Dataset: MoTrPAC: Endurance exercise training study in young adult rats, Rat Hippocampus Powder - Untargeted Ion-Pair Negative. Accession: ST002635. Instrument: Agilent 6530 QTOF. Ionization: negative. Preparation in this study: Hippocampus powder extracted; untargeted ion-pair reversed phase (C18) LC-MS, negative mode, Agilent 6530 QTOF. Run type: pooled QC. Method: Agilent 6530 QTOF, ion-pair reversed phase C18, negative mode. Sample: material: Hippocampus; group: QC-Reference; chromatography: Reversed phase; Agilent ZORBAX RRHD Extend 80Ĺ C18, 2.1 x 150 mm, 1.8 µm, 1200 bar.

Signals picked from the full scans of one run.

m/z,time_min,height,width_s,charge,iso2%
480.986,5.30,9.4e2,27,-,-
664.898,5.30,8.9e2,9,-,-
591.938,5.30,8.3e2,13,-,-
587.937,5.30,8.1e2,19,-,-
445.054,5.32,1.9e3,10,-,-
598.956,5.32,8.3e2,11,-,-
529.925,5.34,1.8e3,32,-,-
531.918,5.34,1.3e3,18,-,-
665.860,5.34,1.2e3,10,-,-
422.997,5.34,9.1e2,18,-,-
752.904,5.34,8.0e2,5,-,-
156.945,5.34,7.9e2,5,-,-
721.888,5.34,7.9e2,8,-,-
556.971,5.35,1.4e3,9,-,-
498.984,5.35,1.3e3,19,-,-
611.930,5.35,9.8e2,10,-,-
624.876,5.35,7.8e2,5,-,-
527.924,5.39,1.2e3,23,-,-
134.895,5.40,9.2e2,19,-,-
135.030,5.45,1.1e3,19,-,-
982.018,5.45,9.9e2,32,-,-
159.941,5.49,1.8e3,15,-,-
59.015,5.49,1.4e3,11,-,-
365.919,5.49,1.2e3,37,-,-
504.933,5.49,1.1e3,54,-,-
586.934,5.50,1.0e3,27,-,-
455.994,5.50,9.5e2,29,-,-
236.971,5.52,9.7e2,14,-,-
422.996,5.54,7.9e2,9,-,-
982.023,5.55,8.9e2,30,-,-
549.969,5.55,8.2e2,7,-,-
273.038,5.57,2.0e3,6,-,-
1122.959,5.59,8.0e2,26,-,-
485.032,5.60,1.9e3,7,-,-
433.178,5.60,1.1e3,5,-,-
201.957,5.62,1.9e3,19,-,-
291.989,5.62,1.5e3,58,-,-
603.910,5.62,1.1e3,18,-,-
258.865,5.62,9.3e2,9,-,-
390.970,5.62,9.3e2,8,-,-
528.053,5.65,1.0e3,7,-,-
435.963,5.67,1.3e3,9,-,-
748.124,5.67,8.5e2,4,-,-
479.911,5.67,8.5e2,9,-,-
545.941,5.67,8.1e2,7,-,-
440.106,5.72,2.1e3,5,-,-
382.030,5.72,1.8e3,7,-,-
511.028,5.72,1.6e3,5,-,-
326.111,5.72,1.6e3,5,-,-
173.009,5.72,9.1e2,7,-,-
439.044,5.74,2.6e3,6,-,-
134.047,5.74,2.3e3,6,-,-
554.984,5.74,1.2e3,6,-,-
449.975,5.74,8.5e2,13,-,-
514.955,5.74,8.2e2,23,-,-
475.011,5.75,1.1e3,5,-,-
161.942,5.77,9.5e2,24,-,-
533.951,5.79,1.0e3,9,-,-
251.974,5.79,8.0e2,15,-,-
118.925,5.82,1.7e3,13,-,-
516.958,5.82,8.5e2,9,-,-
234.977,5.85,2.0e3,7,-,-
119.036,5.85,1.5e3,6,-,-
115.921,5.85,1.3e3,7,-,-
422.933,5.85,1.2e3,10,-,-
236.972,5.85,9.4e2,6,-,-
132.924,5.87,1.7e3,5,-,-
209.030,5.89,1.3e3,7,-,-
100.934,5.89,1.3e3,4,-,-
966.001,5.92,1.4e3,7,-,-
245.043,5.94,9.2e2,6,-,-
176.936,5.97,2.7e3,3,-,-
800.004,5.97,2.4e3,4,-,-
78.960,5.97,2.3e3,4,-,-
179.997,5.97,2.1e3,4,-,-
759.725,5.97,1.6e3,4,-,-
624.801,5.97,1.5e3,4,-,-
314.906,5.97,1.4e3,6,-,-
630.817,5.99,2.1e3,5,-,-
526.824,5.99,1.5e3,6,-,-
412.881,5.99,1.3e3,5,-,-
744.760,6.00,3.3e3,5,-,-
864.720,6.00,2.6e3,4,-,-
646.784,6.00,1.8e3,5,-,-
652.799,6.00,1.7e3,5,-,-
434.864,6.00,1.7e3,5,-,-
766.743,6.00,1.7e3,4,-,-
750.778,6.00,1.6e3,5,-,-
962.696,6.00,1.4e3,4,-,-
848.750,6.00,1.1e3,4,-,-
772.760,6.00,8.2e2,4,-,-
870.735,6.00,8.0e2,4,-,-
456.012,6.02,3.2e3,6,1,73
399.949,6.02,2.3e3,7,1,77
153.869,6.02,2.0e3,15,-,-
137.892,6.02,1.5e3,19,-,-
554.823,6.02,1.1e3,4,-,-
886.704,6.02,1.1e3,5,-,-
270.796,6.02,9.7e2,5,-,-
548.804,6.02,9.2e2,7,-,-
132.900,6.05,1.5e3,13,-,-
70.946,6.07,1.3e3,19,-,-
436.944,6.07,1.0e3,8,1,72
72.944,6.07,1.0e3,7,-,-
472.005,6.09,8.8e2,8,-,-
611.146,6.10,1.7e3,13,-,-
144.869,6.17,7.8e2,9,-,-
155.866,6.18,1.3e3,22,-,-
94.925,6.18,8.0e2,11,-,-
958.970,6.22,1.1e3,15,-,-
92.928,6.27,1.0e3,11,-,-
956.975,6.28,2.5e3,25,-,-
197.808,6.38,1.6e3,5,-,-
195.811,6.38,1.2e3,6,-,-
406.318,6.40,1.3e3,8,-,-
1013.039,6.40,7.8e2,4,-,-
613.063,6.42,9.2e2,8,-,-
313.051,6.42,9.0e2,8,-,-
370.224,6.42,8.9e2,5,-,-
428.074,6.42,8.3e2,6,-,-
643.075,6.43,1.2e3,6,-,-
346.988,6.43,1.1e3,5,-,-
422.059,6.43,1.0e3,10,-,-
537.079,6.43,8.2e2,6,-,-
526.171,6.45,2.5e3,7,-,-
425.068,6.45,2.1e3,9,-,-
307.035,6.45,2.1e3,9,-,-
531.062,6.45,2.1e3,9,-,-
389.038,6.45,2.0e3,6,-,-
501.051,6.45,1.7e3,6,-,-
589.019,6.45,8.9e2,5,-,-
549.034,6.45,8.9e2,8,-,-
411.018,6.47,1.8e3,12,-,-
201.037,6.47,1.8e3,9,-,-
471.041,6.47,1.7e3,6,-,-
277.024,6.47,1.3e3,5,-,-
359.027,6.47,1.2e3,6,-,-
493.024,6.47,1.0e3,9,-,-
513.027,6.47,8.8e2,6,-,-
507.069,6.47,8.5e2,7,-,-
553.045,6.47,8.1e2,10,-,-
171.028,6.47,7.9e2,8,-,-
441.030,6.48,1.3e3,8,-,-
559.002,6.48,9.2e2,5,-,-
523.035,6.48,9.1e2,7,-,-
411.022,6.48,8.4e2,11,-,-
528.991,6.52,1.6e3,6,-,-
480.984,6.52,1.5e3,22,-,-
535.010,6.52,1.5e3,9,-,-
287.051,6.52,1.5e3,9,-,-
450.974,6.52,1.3e3,12,-,-
398.983,6.52,1.1e3,5,-,-
540.966,6.52,1.1e3,7,-,-
622.979,6.53,9.9e2,4,-,-
526.959,6.53,9.5e2,16,-,-
374.991,6.53,8.1e2,8,-,-
463.012,6.55,2.5e3,20,-,-
598.957,6.55,1.4e3,18,-,-
453.007,6.55,1.4e3,17,-,-
456.995,6.57,8.2e2,16,-,-
422.999,6.58,3.1e3,17,-,-
387.026,6.58,1.2e3,15,-,-
416.981,6.58,9.0e2,12,-,-
440.970,6.60,1.2e3,14,-,-
361.072,6.63,2.9e3,8,-,-
625.046,6.63,1.8e3,8,-,-
346.296,6.63,1.8e3,10,-,-
367.089,6.63,1.7e3,4,-,-
505.140,6.63,1.7e3,7,-,-
511.157,6.63,1.7e3,4,-,-
431.149,6.63,1.7e3,4,-,-
461.045,6.63,1.6e3,7,-,-
146.983,6.63,1.6e3,8,-,-
469.028,6.63,1.4e3,14,-,-
117.929,6.63,1.4e3,17,-,-
485.061,6.63,1.3e3,9,-,-
561.046,6.63,1.3e3,5,-,-
507.135,6.63,1.2e3,6,-,-
643.049,6.63,1.2e3,8,-,-
379.045,6.63,1.1e3,9,-,-
340.995,6.63,1.0e3,17,-,-
543.047,6.63,1.0e3,7,-,-
429.155,6.65,3.0e3,5,-,-
525.078,6.65,2.9e3,8,-,-
449.092,6.65,2.6e3,7,-,-
261.042,6.65,1.8e3,5,-,-
205.078,6.65,1.6e3,6,-,-
589.136,6.65,1.4e3,5,-,-
116.972,6.65,1.4e3,8,-,-
531.095,6.65,1.3e3,10,-,-
285.086,6.65,1.2e3,7,-,-
407.173,6.65,1.2e3,5,-,-
669.008,6.65,1.1e3,9,-,-
527.069,6.65,1.0e3,7,-,-
571.102,6.65,9.8e2,6,-,-
731.071,6.65,9.4e2,8,-,-
545.011,6.65,9.0e2,14,-,-
707.052,6.65,8.6e2,6,-,-
473.084,6.65,8.1e2,4,-,-
94.925,6.67,2.1e3,9,-,-
498.984,6.67,2.1e3,18,-,-
567.067,6.67,2.0e3,8,-,-
587.139,6.67,1.7e3,8,-,-
487.106,6.67,1.4e3,6,-,-
649.072,6.67,1.1e3,12,-,-
519.059,6.67,1.0e3,9,-,-
662.986,6.67,9.8e2,8,-,-
307.067,6.67,9.7e2,8,-,-
398.979,6.68,9.1e2,10,-,-
710.989,6.68,8.5e2,11,-,-
580.989,6.70,1.4e3,19,-,-
569.100,6.70,1.1e3,9,-,-
461.006,6.70,9.7e2,15,-,-
474.969,6.70,9.4e2,19,-,-
562.981,6.72,1.2e3,14,-,-
680.962,6.72,9.9e2,17,-,-
171.006,6.73,2.3e3,7,-,-
514.983,6.73,1.9e3,8,-,-
522.970,6.73,1.6e3,16,-,-
438.997,6.73,1.5e3,8,-,-
234.977,6.73,1.2e3,10,-,-
638.971,6.73,1.1e3,7,-,-
600.953,6.73,1.0e3,6,-,-
546.988,6.73,9.6e2,15,-,-
442.981,6.73,8.1e2,7,-,-
505.000,6.75,3.0e3,19,-,-
587.005,6.75,2.0e3,17,-,-
1037.932,6.75,1.8e3,24,-,-
299.006,6.75,1.4e3,10,-,-
432.980,6.75,1.3e3,6,-,-
350.979,6.75,1.2e3,5,-,-
559.007,6.77,1.8e3,7,-,-
464.990,6.77,1.6e3,16,-,-
549.028,6.77,1.6e3,9,-,-
376.978,6.77,1.3e3,4,-,-
483.020,6.77,1.2e3,10,-,-
379.040,6.77,1.1e3,5,-,-
384.983,6.77,1.1e3,11,-,-
524.977,6.77,1.0e3,9,-,-
529.004,6.77,8.3e2,7,-,-
160.999,6.78,2.7e3,7,-,-
593.054,6.78,2.3e3,8,-,-
426.077,6.78,2.3e3,9,-,-
467.024,6.78,2.2e3,17,-,-
521.032,6.78,1.7e3,10,-,-
457.005,6.78,1.7e3,9,-,-
297.035,6.78,1.7e3,4,-,-
395.004,6.78,1.6e3,4,-,-
401.020,6.78,1.6e3,7,-,-
477.006,6.78,1.6e3,5,-,-
603.037,6.78,1.5e3,4,-,-
349.047,6.78,1.5e3,8,-,-
431.050,6.78,1.4e3,7,-,-
261.029,6.78,1.4e3,8,-,-
300.983,6.78,1.4e3,13,-,-
385.020,6.78,1.2e3,10,-,-
496.990,6.78,1.2e3,4,-,-
481.017,6.78,1.1e3,8,-,-
493.021,6.78,9.6e2,7,-,-
700.990,6.78,8.7e2,8,-,-
706.995,6.78,7.9e2,10,-,-
425.035,6.80,3.3e3,12,-,-
543.079,6.80,3.1e3,5,-,-
393.075,6.80,3.1e3,7,-,-
445.047,6.80,3.1e3,7,-,-
565.059,6.80,2.8e3,5,-,-
439.030,6.80,2.4e3,4,-,-
533.061,6.80,2.3e3,7,-,-
417.052,6.80,2.0e3,4,-,-
575.023,6.80,1.7e3,11,-,-
487.009,6.80,1.7e3,8,-,-
473.068,6.80,1.7e3,8,-,-
499.053,6.80,1.6e3,8,-,-
543.012,6.80,1.5e3,15,-,-
615.073,6.80,1.5e3,6,-,-
429.045,6.80,1.5e3,11,-,-
681.103,6.80,1.4e3,4,-,-
407.040,6.80,1.4e3,4,-,-
512.052,6.80,1.1e3,8,-,-
1052.949,6.80,9.7e2,20,-,-
265.002,6.80,9.3e2,4,-,-
541.075,6.80,8.2e2,5,-,-
703.042,6.80,8.2e2,8,-,-
575.087,6.82,3.4e3,5,-,-
391.034,6.82,3.3e3,5,-,-
641.097,6.82,2.7e3,5,-,-
677.124,6.82,2.7e3,5,-,-
367.054,6.82,2.6e3,5,-,-
519.105,6.82,2.4e3,7,-,-
549.095,6.82,2.2e3,5,-,-
413.058,6.82,2.2e3,5,-,-
637.080,6.82,1.9e3,5,-,-
185.043,6.82,1.9e3,10,-,-
719.102,6.82,1.9e3,5,-,-
345.010,6.82,1.8e3,5,-,-
473.036,6.82,1.8e3,8,-,-
411.017,6.82,1.7e3,6,-,-
725.129,6.82,1.7e3,5,-,-
597.067,6.82,1.6e3,7,-,-
491.029,6.82,1.6e3,9,-,-
434.348,6.82,1.6e3,6,-,-
643.109,6.82,1.5e3,4,-,-
552.105,6.82,1.4e3,7,-,-
767.122,6.82,1.4e3,5,-,-
366.992,6.82,1.3e3,8,-,-
569.008,6.82,1.3e3,6,-,-
663.082,6.82,1.3e3,6,-,-
311.073,6.82,1.2e3,6,-,-
709.058,6.82,1.2e3,5,-,-
679.068,6.82,1.1e3,5,-,-
703.113,6.82,1.1e3,5,-,-
585.022,6.82,1.1e3,6,-,-
761.096,6.82,1.1e3,4,-,-
398.254,6.82,1.0e3,5,-,-
711.039,6.82,8.2e2,6,-,-
745.141,6.83,3.3e3,4,1,-
471.041,6.83,3.0e3,7,-,-
305.056,6.83,3.0e3,7,-,-
449.057,6.83,3.0e3,6,-,-
263.007,6.83,2.8e3,5,-,-
639.115,6.83,2.8e3,6,-,-
701.115,6.83,2.7e3,5,-,-
727.169,6.83,2.3e3,5,-,-
583.031,6.83,2.2e3,9,-,-
595.084,6.83,2.2e3,6,-,-
739.123,6.83,2.1e3,4,-,-
577.080,6.83,2.1e3,5,-,-
555.074,6.83,2.0e3,10,-,-
427.013,6.83,1.8e3,10,-,-
446.994,6.83,1.8e3,9,-,-
1024.041,6.83,1.7e3,5,-,-
369.048,6.83,1.7e3,5,-,-
553.044,6.83,1.5e3,7,-,-
539.088,6.83,1.2e3,5,-,-
573.026,6.83,1.2e3,11,-,-
613.095,6.83,1.2e3,4,-,-
489.000,6.83,1.2e3,7,-,-
429.010,6.83,1.1e3,13,-,-
479.090,6.83,1.1e3,5,-,-
689.161,6.83,1.1e3,4,-,-
284.990,6.83,1.0e3,6,-,-
803.091,6.83,1.0e3,5,-,-
587.123,6.83,8.5e2,4,-,-
343.031,6.85,1.9e3,14,-,-
454.087,6.87,2.8e3,6,-,-
530.072,6.87,1.8e3,6,-,-
574.099,6.87,1.8e3,5,-,-
476.074,6.87,1.7e3,7,-,-
189.041,6.87,1.3e3,7,-,-
999.919,6.88,2.7e3,5,-,-
448.071,6.88,2.3e3,5,-,-
382.987,6.88,1.8e3,17,-,-
613.158,6.88,1.2e3,4,-,-
552.054,6.88,1.2e3,9,-,-
1001.919,6.90,3.0e3,7,-,-
607.133,6.90,2.2e3,4,-,-
629.113,6.90,2.1e3,7,-,-
673.088,6.90,1.8e3,6,-,-
182.825,6.90,1.5e3,5,-,-
679.105,6.90,1.3e3,4,-,-
184.823,6.90,1.3e3,4,-,-
1024.133,6.90,8.6e2,4,-,-
328.057,6.92,3.3e3,7,-,-
404.045,6.92,2.3e3,6,-,-
486.046,6.92,2.2e3,9,-,-
350.040,6.92,2.0e3,7,-,-
165.895,6.92,1.9e3,6,-,-
410.061,6.92,1.7e3,6,-,-
508.032,6.92,1.6e3,8,-,-
432.044,6.92,1.5e3,8,-,-
500.070,6.92,1.4e3,7,-,-
590.031,6.92,1.0e3,8,-,-
562.027,6.92,9.8e2,5,-,-
382.051,6.92,8.9e2,8,-,-
406.004,6.92,8.9e2,6,-,-
163.897,6.93,2.3e3,5,-,-
100.934,6.93,2.1e3,22,-,-
166.018,6.93,1.9e3,7,-,-
426.031,6.93,1.6e3,7,-,-
115.921,6.93,1.6e3,19,-,-
300.047,6.93,1.3e3,23,-,-
514.047,6.93,1.1e3,9,-,-
133.924,6.93,8.3e2,6,-,-
368.152,6.95,8.2e2,12,-,-
526.172,6.97,2.5e3,9,1,-
588.976,6.97,1.1e3,15,-,-
464.986,6.97,9.8e2,5,-,-
548.152,6.97,9.5e2,8,-,-
658.933,6.97,8.0e2,11,-,-
99.926,6.98,1.3e3,36,-,-
340.994,7.02,2.1e3,34,-,-
482.981,7.02,1.6e3,9,-,-
524.966,7.02,1.0e3,7,-,-
517.959,7.02,8.2e2,13,-,-
668.999,7.03,1.3e3,7,-,-
572.987,7.03,1.2e3,14,-,-
682.955,7.03,9.9e2,17,-,-
644.974,7.03,8.7e2,17,-,-
374.991,7.05,1.0e3,24,-,-
566.970,7.05,9.6e2,8,-,-
